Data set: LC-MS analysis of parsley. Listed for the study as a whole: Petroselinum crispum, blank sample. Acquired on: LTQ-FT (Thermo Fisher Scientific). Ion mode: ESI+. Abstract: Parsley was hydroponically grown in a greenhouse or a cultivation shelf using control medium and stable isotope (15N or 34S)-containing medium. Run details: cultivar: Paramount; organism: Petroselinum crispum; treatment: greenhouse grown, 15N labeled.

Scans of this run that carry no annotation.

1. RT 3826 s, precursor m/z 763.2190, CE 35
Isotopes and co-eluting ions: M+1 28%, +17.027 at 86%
233.0849 : 27; 250.3034 : 38; 271.0848 : 999; 310.8833 : 60; 339.2215 : 32
401.2831 : 27; 433.0173 : 80; 437.3255 : 33; 441.2383 : 80; 475.1390 : 50
482.9454 : 56; 519.1509 : 827; 541.2734 : 56; 543.3175 : 36; 579.8818 : 38
587.1447 : 60; 599.2089 : 122; 601.5445 : 56; 623.5217 : 30; 629.2675 : 78
630.7238 : 27; 647.3532 : 51; 649.9022 : 72; 655.2621 : 29; 657.1003 : 40
675.3112 : 113; 676.9802 : 173; 679.9240 : 67; 701.6115 : 38; 703.6030 : 34
716.9618 : 60; 719.2241 : 59; 726.5768 : 88; 745.1078 : 126; 745.8194 : 69
761.0659 : 62

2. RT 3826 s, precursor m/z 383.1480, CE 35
160.9743 : 64; 179.1255 : 47; 187.1412 : 35; 196.2236 : 22; 209.1267 : 26
217.8932 : 21; 233.2453 : 43; 235.0393 : 23; 251.1732 : 22; 256.9494 : 24
267.2535 : 111; 291.0595 : 192; 293.3413 : 20; 295.1088 : 65; 311.3506 : 61
323.1433 : 999; 325.2544 : 144; 337.3718 : 60; 351.1339 : 31; 364.2729 : 128
365.2898 : 693

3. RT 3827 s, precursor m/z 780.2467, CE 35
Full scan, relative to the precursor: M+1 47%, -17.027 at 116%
271.0067 : 126; 398.7827 : 144; 424.9349 : 40; 440.7610 : 215; 442.7722 : 188
487.4658 : 939; 488.4278 : 94; 547.4776 : 128; 552.4192 : 245; 553.5312 : 108
588.2814 : 60; 598.9329 : 515; 608.5654 : 105; 609.2678 : 208; 616.4969 : 108
617.2800 : 999; 618.2474 : 689; 618.8513 : 33; 622.1702 : 34; 626.9557 : 139
645.4525 : 81; 649.4000 : 619; 650.5051 : 104; 665.3139 : 51; 690.3899 : 256
712.1583 : 73; 736.4955 : 87; 744.2766 : 66; 744.9816 : 114; 748.2394 : 73
749.8278 : 51; 762.3306 : 609

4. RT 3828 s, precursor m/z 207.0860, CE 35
69.0072 : 50; 88.9900 : 192; 108.9901 : 30; 110.9171 : 76; 123.0875 : 24
128.9510 : 277; 133.0356 : 462; 145.0653 : 319; 146.8659 : 190; 149.1167 : 32
150.9681 : 898; 160.9073 : 49; 162.9875 : 39; 164.9732 : 60; 175.0370 : 35
176.0630 : 111; 177.0996 : 81; 178.9774 : 129; 188.9981 : 999; 192.0355 : 47

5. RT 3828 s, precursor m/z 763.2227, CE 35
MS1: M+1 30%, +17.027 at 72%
253.1567 : 27; 271.1174 : 999; 313.2043 : 56; 344.1613 : 41; 385.2429 : 27
428.8264 : 24; 433.3893 : 34; 453.1701 : 37; 475.4814 : 28; 500.9442 : 58
518.9900 : 447; 587.0681 : 43; 591.3159 : 29; 597.4316 : 41; 599.1078 : 29
600.3809 : 24; 602.9462 : 34; 629.6129 : 36; 691.2342 : 45; 701.4272 : 33
703.6667 : 21; 705.4353 : 32; 709.1884 : 26; 716.8074 : 28; 717.5422 : 41
718.6492 : 115; 719.3573 : 68; 727.4399 : 54; 731.1417 : 39; 744.9976 : 33

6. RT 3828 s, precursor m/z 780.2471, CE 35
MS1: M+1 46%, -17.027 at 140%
267.0216 : 49; 270.7933 : 70; 278.0841 : 38; 338.8925 : 47; 377.2774 : 135
416.7249 : 44; 434.8856 : 140; 453.2181 : 59; 457.2244 : 146; 477.2847 : 147
487.2648 : 175; 488.1066 : 220; 502.1910 : 56; 564.1821 : 46; 574.6163 : 94
581.2375 : 97; 598.5012 : 143; 599.3528 : 211; 600.4302 : 33; 614.8688 : 62
617.3245 : 999; 618.4409 : 654; 645.3411 : 55; 646.1395 : 27; 649.2869 : 572
692.6188 : 30; 695.9139 : 45; 699.7180 : 49; 732.7952 : 77; 734.0293 : 40
735.7047 : 54; 736.6247 : 87; 745.4855 : 30; 748.2943 : 183; 761.1557 : 98
762.1794 : 86

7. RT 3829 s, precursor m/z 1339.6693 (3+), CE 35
611.0715 : 52; 628.5074 : 64; 776.3599 : 55; 777.2161 : 87; 944.0529 : 48
1017.4358 : 66; 1045.1296 : 86; 1079.1169 : 47; 1080.2959 : 52; 1081.1416 : 114
1130.5945 : 105; 1177.3250 : 51; 1228.1978 : 55; 1249.3049 : 68; 1261.2496 : 101
1370.1355 : 114; 1370.9509 : 467; 1371.9473 : 72; 1383.1215 : 68; 1383.8430 : 476
1384.6954 : 178; 1420.5575 : 200; 1421.2761 : 152; 1421.9650 : 44; 1433.2958 : 44
1434.0541 : 139; 1434.9340 : 67; 1477.6464 : 540; 1478.4327 : 241; 1490.9872 : 310
1491.8158 : 111; 1527.8478 : 86; 1620.5010 : 999; 1621.3329 : 401; 1633.5624 : 285
1634.5217 : 678

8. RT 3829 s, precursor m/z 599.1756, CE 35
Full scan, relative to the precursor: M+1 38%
195.1880 : 69; 229.1584 : 102; 231.1028 : 106; 237.0991 : 228; 252.2956 : 100
253.2875 : 93; 255.1816 : 468; 271.0712 : 258; 273.1157 : 256; 281.2258 : 66
291.2523 : 251; 295.2100 : 114; 297.0236 : 76; 355.2994 : 114; 381.0439 : 63
387.3658 : 64; 391.9872 : 69; 399.3318 : 133; 417.2386 : 484; 427.1507 : 82
431.5046 : 119; 435.1308 : 999; 436.9426 : 112; 446.8867 : 161; 454.4130 : 112
465.2780 : 73; 467.3329 : 216; 532.6223 : 185; 539.3853 : 205; 545.2128 : 117
553.3778 : 255; 555.1505 : 297; 562.1246 : 192; 571.5825 : 68; 573.1693 : 76
581.2380 : 821

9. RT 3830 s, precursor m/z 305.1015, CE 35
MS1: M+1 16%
202.9900 : 999; 287.1815 : 20

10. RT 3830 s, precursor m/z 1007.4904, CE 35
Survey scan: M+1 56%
311.1356 : 48; 519.0207 : 68; 845.3499 : 23; 859.4583 : 22; 971.2186 : 157
989.1935 : 999

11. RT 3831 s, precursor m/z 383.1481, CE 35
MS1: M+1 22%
160.9610 : 72; 181.1007 : 38; 265.0701 : 30; 267.1833 : 48; 291.1884 : 233
295.0425 : 38; 305.0212 : 22; 309.2926 : 22; 323.1235 : 999; 325.2369 : 36
337.0787 : 28; 338.8341 : 25; 354.7751 : 48; 364.2961 : 147; 365.2339 : 308
373.7123 : 30

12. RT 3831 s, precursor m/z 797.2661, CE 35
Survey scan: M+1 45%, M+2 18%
270.9988 : 999; 313.0891 : 76; 358.9406 : 57; 377.1289 : 30; 379.1464 : 36
415.2061 : 20; 519.1561 : 86; 549.1976 : 23; 647.1956 : 117; 665.2114 : 378
779.0089 : 28

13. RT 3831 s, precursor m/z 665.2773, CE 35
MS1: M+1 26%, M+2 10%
225.2385 : 34; 243.1302 : 27; 259.1077 : 80; 271.0788 : 141; 273.0683 : 217
289.2612 : 36; 305.0814 : 74; 307.2460 : 37; 315.1931 : 34; 325.2625 : 525
341.1440 : 39; 343.2010 : 64; 345.2747 : 38; 347.2267 : 65; 361.2441 : 49
365.0029 : 54; 377.2058 : 147; 385.1651 : 27; 393.0789 : 30; 407.1024 : 176
497.2480 : 58; 499.1740 : 87; 517.1676 : 252; 529.3356 : 92; 542.2321 : 53
573.4246 : 25; 589.2072 : 126; 605.3487 : 33; 615.2067 : 328; 619.4516 : 30
620.9260 : 27; 623.3001 : 64; 629.1701 : 36; 633.2488 : 999; 646.7000 : 119
647.3570 : 834

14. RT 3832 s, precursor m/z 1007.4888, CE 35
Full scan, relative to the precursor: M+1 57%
311.0699 : 62; 517.4480 : 22; 519.2332 : 79; 827.3766 : 32; 845.3879 : 23
859.5038 : 22; 971.4424 : 63; 988.8378 : 221; 989.4478 : 999

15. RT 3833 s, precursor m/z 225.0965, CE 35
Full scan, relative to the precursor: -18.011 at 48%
95.0536 : 27; 104.9146 : 53; 108.9152 : 25; 110.9825 : 23; 122.9806 : 27
127.0596 : 24; 137.0995 : 28; 147.0356 : 72; 149.1248 : 26; 151.1551 : 27
161.0816 : 27; 165.0554 : 181; 167.1384 : 38; 169.0183 : 34; 179.0532 : 161
181.1903 : 35; 182.9072 : 79; 183.9362 : 260; 189.0326 : 125; 195.0515 : 34
197.1239 : 206; 207.0280 : 999; 209.0688 : 235

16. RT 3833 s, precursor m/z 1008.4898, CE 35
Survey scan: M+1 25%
311.1529 : 97; 860.4211 : 22; 947.2180 : 20; 972.1257 : 94; 990.1498 : 999

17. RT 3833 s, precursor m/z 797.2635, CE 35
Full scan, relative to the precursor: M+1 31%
271.0237 : 999; 313.1021 : 102; 337.1803 : 25; 359.2433 : 32; 433.0827 : 21
519.2253 : 27; 565.1945 : 20; 621.2632 : 20; 629.2552 : 28; 647.2814 : 77
665.0688 : 327

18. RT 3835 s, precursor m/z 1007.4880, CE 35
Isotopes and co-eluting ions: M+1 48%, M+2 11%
311.0746 : 62; 828.2581 : 35; 972.2295 : 80; 990.1824 : 999

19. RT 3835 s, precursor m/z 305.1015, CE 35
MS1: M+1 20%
202.9877 : 999

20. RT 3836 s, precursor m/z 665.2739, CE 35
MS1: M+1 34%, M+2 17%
243.2031 : 35; 257.1507 : 38; 259.2241 : 133; 267.2489 : 51; 271.1300 : 105
273.1752 : 208; 277.3306 : 24; 305.1713 : 44; 315.1250 : 42; 325.2559 : 393
326.3521 : 33; 327.1993 : 43; 341.0175 : 78; 343.1824 : 22; 347.1188 : 27
361.3173 : 22; 365.0736 : 121; 393.2176 : 72; 405.2314 : 23; 406.4606 : 51
407.2014 : 187; 479.0485 : 23; 485.1157 : 27; 497.3373 : 96; 499.3247 : 23
515.7110 : 28; 517.2676 : 267; 529.1788 : 93; 571.3609 : 24; 589.2764 : 186
605.1252 : 93; 614.5656 : 50; 615.3036 : 175; 633.0829 : 999; 637.2496 : 33
647.1998 : 886

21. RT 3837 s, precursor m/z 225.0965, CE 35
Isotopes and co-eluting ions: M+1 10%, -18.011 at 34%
104.9708 : 53; 121.0768 : 24; 123.0347 : 25; 126.9466 : 26; 136.9866 : 33
147.0560 : 59; 149.1637 : 28; 161.0358 : 39; 162.8327 : 33; 165.1007 : 180
167.1134 : 38; 169.0477 : 41; 179.0974 : 153; 180.9579 : 33; 182.9685 : 117
183.8992 : 192; 189.0535 : 91; 192.8543 : 23; 197.0748 : 150; 203.8911 : 25
207.0547 : 999; 209.1205 : 162

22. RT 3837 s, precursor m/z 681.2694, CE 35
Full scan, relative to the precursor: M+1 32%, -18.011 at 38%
257.0559 : 32; 259.3068 : 25; 271.1851 : 173; 286.1337 : 55; 301.0326 : 652
325.2805 : 119; 341.2873 : 52; 345.1400 : 36; 390.9769 : 24; 405.1536 : 228
422.3974 : 25; 423.1461 : 21; 459.1276 : 50; 463.0224 : 28; 505.0794 : 34
531.1431 : 44; 533.1439 : 93; 549.1029 : 312; 587.1324 : 30; 594.9131 : 57
605.0618 : 64; 613.2105 : 38; 619.2150 : 30; 621.3909 : 30; 630.9892 : 184
637.2495 : 68; 645.0106 : 52; 648.5478 : 26; 649.1827 : 146; 653.2355 : 34
663.1566 : 999

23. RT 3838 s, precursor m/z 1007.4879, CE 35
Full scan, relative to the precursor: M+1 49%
310.9434 : 61; 312.0555 : 31; 843.5034 : 26; 920.0325 : 34; 948.4626 : 23
964.7585 : 34; 973.0283 : 100; 991.2991 : 999

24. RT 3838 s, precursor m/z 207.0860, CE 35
68.9641 : 28; 82.9140 : 25; 89.0110 : 184; 100.9870 : 21; 109.0178 : 41
110.9263 : 53; 123.1018 : 28; 128.9514 : 262; 132.9891 : 354; 145.0805 : 250
146.9132 : 205; 149.0935 : 30; 151.0933 : 814; 161.0874 : 71; 163.1159 : 30
165.0948 : 43; 176.1354 : 90; 177.0678 : 48; 179.1352 : 139; 189.0172 : 999
191.0370 : 20

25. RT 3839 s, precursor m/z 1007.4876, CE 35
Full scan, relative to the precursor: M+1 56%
311.2235 : 24; 312.2541 : 42; 519.0820 : 28; 701.2177 : 25; 811.3645 : 30
847.6354 : 33; 966.3584 : 29; 973.3285 : 32; 991.2841 : 999

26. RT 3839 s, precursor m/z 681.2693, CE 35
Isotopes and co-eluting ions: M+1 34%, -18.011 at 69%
223.8107 : 26; 257.1250 : 46; 259.2471 : 26; 271.2076 : 180; 286.1133 : 73
301.0872 : 648; 325.2024 : 128; 341.1451 : 67; 343.2781 : 32; 345.0865 : 25
405.0760 : 270; 423.1088 : 41; 453.3282 : 28; 459.2780 : 48; 463.2121 : 27
501.2859 : 22; 504.9039 : 24; 514.4037 : 26; 531.3242 : 29; 533.2322 : 97
545.3317 : 33; 549.1189 : 367; 587.1736 : 36; 595.1093 : 55; 603.2676 : 22
605.3260 : 24; 613.2364 : 77; 619.1905 : 25; 621.2766 : 56; 630.5003 : 28
631.2665 : 191; 637.2537 : 67; 645.1758 : 119; 649.1815 : 188; 661.9642 : 29
663.0967 : 999

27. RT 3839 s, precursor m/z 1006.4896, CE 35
310.2097 : 68; 472.5409 : 25; 501.5011 : 37; 578.7250 : 54; 630.2268 : 52
678.6256 : 77; 696.4811 : 59; 713.6905 : 137; 714.6088 : 69; 734.0696 : 34
756.0221 : 22; 777.6276 : 84; 778.2590 : 48; 782.2853 : 61; 825.6489 : 24
826.4847 : 51; 843.3253 : 225; 844.4823 : 185; 845.3140 : 42; 856.9513 : 32
858.1815 : 246; 859.0150 : 60; 859.7452 : 39; 860.3490 : 23; 877.0088 : 37
891.8450 : 57; 915.8335 : 60; 925.3756 : 41; 929.4338 : 45; 930.6370 : 110
948.0127 : 25; 970.3845 : 138; 986.3912 : 314; 987.7529 : 542; 988.3716 : 999
997.6031 : 52

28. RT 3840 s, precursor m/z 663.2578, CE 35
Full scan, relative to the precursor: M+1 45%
271.2528 : 68; 325.2690 : 113; 373.0674 : 42; 405.0530 : 450; 587.1876 : 96
602.9882 : 33; 613.2795 : 145; 631.1593 : 999; 635.2638 : 40; 645.1935 : 617

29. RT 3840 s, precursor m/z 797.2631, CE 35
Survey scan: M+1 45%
232.8793 : 33; 239.9291 : 20; 271.0538 : 999; 272.1508 : 588; 279.1615 : 21
312.0012 : 46; 313.0150 : 72; 314.1291 : 62; 334.3451 : 25; 338.1125 : 52
352.3925 : 43; 359.3981 : 52; 377.2574 : 36; 379.1655 : 41; 380.2623 : 33
416.2111 : 36; 445.2473 : 23; 513.3841 : 31; 514.2712 : 37; 518.7295 : 43
555.3171 : 21; 573.5922 : 21; 612.0671 : 31; 617.2906 : 44; 630.2255 : 39
648.1601 : 174; 651.3580 : 70; 665.1833 : 137; 666.1766 : 477; 707.3363 : 30
744.2095 : 23; 748.0286 : 22; 754.0688 : 53; 762.4827 : 23; 780.2955 : 116

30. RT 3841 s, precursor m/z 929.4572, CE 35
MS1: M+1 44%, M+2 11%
645.3167 : 61; 677.4671 : 111; 749.2378 : 114; 767.2718 : 999; 791.3848 : 24
875.3753 : 45; 893.3090 : 42; 911.3373 : 26

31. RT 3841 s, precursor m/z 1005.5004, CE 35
350.8159 : 127; 455.5220 : 56; 519.2935 : 60; 541.1650 : 76; 557.7479 : 49
588.9353 : 54; 637.5311 : 90; 677.2630 : 105; 681.6011 : 48; 694.9302 : 113
695.6040 : 342; 713.3503 : 290; 739.4168 : 43; 749.4745 : 60; 755.4167 : 85
767.2969 : 82; 776.0732 : 92; 777.3024 : 47; 781.3049 : 148; 805.7211 : 104
825.1658 : 57; 842.6635 : 39; 843.3875 : 999; 856.8810 : 93; 875.4935 : 64
896.1874 : 133; 905.3688 : 50; 910.9781 : 37; 914.7545 : 109; 917.5977 : 98
918.2081 : 50; 951.4414 : 50; 955.6160 : 98; 957.9844 : 61; 969.5463 : 77
987.3064 : 525

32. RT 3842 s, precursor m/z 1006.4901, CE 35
309.8249 : 103; 428.3891 : 51; 446.3268 : 74; 559.5275 : 38; 677.1448 : 79
714.3864 : 112; 748.4332 : 25; 750.6699 : 63; 754.2591 : 22; 773.5251 : 40
777.4114 : 91; 779.1702 : 35; 826.1888 : 148; 843.4423 : 49; 844.3558 : 456
858.3557 : 28; 859.0566 : 51; 871.9962 : 56; 875.1216 : 56; 876.4252 : 85
882.9790 : 66; 920.3092 : 25; 928.8114 : 97; 954.4102 : 43; 962.7281 : 20
970.4802 : 60; 986.0402 : 180; 986.8132 : 149; 988.3013 : 999

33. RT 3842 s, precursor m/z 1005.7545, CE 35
305.7230 : 61; 308.9898 : 74; 432.7974 : 43; 501.8329 : 26; 515.2155 : 53
519.1298 : 38; 596.8572 : 22; 649.2783 : 35; 655.0009 : 70; 656.5265 : 35
681.3117 : 60; 695.1882 : 534; 709.5879 : 32; 713.4612 : 141; 716.1602 : 83
749.0654 : 62; 757.7354 : 36; 781.7087 : 96; 789.2902 : 30; 807.4858 : 28
825.2139 : 349; 843.1232 : 554; 857.2200 : 134; 875.1266 : 170; 911.5295 : 130
915.3632 : 68; 918.0647 : 61; 926.6921 : 67; 929.3511 : 24; 937.7317 : 67
947.1309 : 96; 948.4122 : 101; 961.2963 : 51; 969.3704 : 95; 985.7668 : 72
987.1643 : 999

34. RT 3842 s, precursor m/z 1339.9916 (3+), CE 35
611.1652 : 124; 628.9918 : 106; 777.3516 : 142; 1044.0828 : 122; 1045.2245 : 106
1078.8048 : 100; 1081.3719 : 77; 1129.2051 : 61; 1130.6431 : 104; 1214.8271 : 96
1215.5671 : 58; 1370.6619 : 494; 1371.4539 : 725; 1383.7726 : 139; 1384.5774 : 117
1385.2563 : 71; 1420.5616 : 156; 1421.3303 : 381; 1433.9050 : 102; 1434.8497 : 131
1477.3038 : 323; 1478.4596 : 999; 1491.1622 : 323; 1491.9694 : 98; 1492.6078 : 71
1527.9219 : 63; 1528.6958 : 77; 1572.5548 : 60; 1620.5770 : 566; 1621.2585 : 712
1621.9916 : 369; 1625.6239 : 71; 1633.8164 : 149; 1634.5482 : 294; 1635.2518 : 250
1753.2341 : 77

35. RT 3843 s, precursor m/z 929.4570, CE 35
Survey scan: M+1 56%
645.3373 : 79; 677.2941 : 126; 749.2568 : 81; 767.3063 : 999; 791.5099 : 36
875.4506 : 43; 893.4398 : 59; 911.2831 : 20

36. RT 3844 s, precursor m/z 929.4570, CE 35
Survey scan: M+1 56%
645.5982 : 32; 646.4058 : 52; 677.3810 : 37; 678.4013 : 122; 750.4774 : 102
767.4654 : 285; 768.3138 : 999; 792.4064 : 39; 810.3579 : 28; 858.2903 : 31
876.4234 : 60; 894.3774 : 74; 912.2999 : 32

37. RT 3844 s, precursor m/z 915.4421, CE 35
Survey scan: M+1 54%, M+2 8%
631.2254 : 69; 645.2437 : 24; 663.3550 : 75; 735.3793 : 88; 753.3198 : 999
777.4116 : 27; 795.2440 : 21; 861.3505 : 43; 879.3052 : 78; 897.1806 : 22

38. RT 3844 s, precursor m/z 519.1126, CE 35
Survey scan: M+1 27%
271.0239 : 999; 433.1268 : 216; 475.1279 : 38; 501.2239 : 42

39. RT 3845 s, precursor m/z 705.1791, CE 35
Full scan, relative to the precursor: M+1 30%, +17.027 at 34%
254.8224 : 235; 260.0380 : 265; 265.0698 : 139; 276.9740 : 172; 325.1035 : 154
331.2287 : 438; 337.0458 : 189; 346.9500 : 167; 351.3776 : 217; 401.1777 : 316
420.3170 : 136; 427.4435 : 332; 432.8578 : 133; 475.4419 : 139; 484.8983 : 321
489.4355 : 265; 503.3214 : 321; 517.2406 : 148; 528.7720 : 249; 540.3174 : 195
541.7781 : 450; 570.2387 : 268; 571.3923 : 266; 589.1813 : 205; 611.2167 : 365
617.5366 : 255; 629.0775 : 240; 631.2891 : 186; 642.3290 : 227; 645.6233 : 160
647.8135 : 164; 661.2079 : 999; 669.3051 : 243; 673.1463 : 140; 687.1133 : 180
687.9200 : 317

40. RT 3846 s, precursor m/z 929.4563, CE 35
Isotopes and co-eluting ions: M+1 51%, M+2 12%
645.4130 : 24; 646.3570 : 67; 677.2906 : 42; 678.3104 : 111; 750.3602 : 87
767.5188 : 277; 768.3511 : 999; 792.3823 : 37; 858.4392 : 22; 876.3290 : 51
894.3409 : 73; 912.3777 : 23
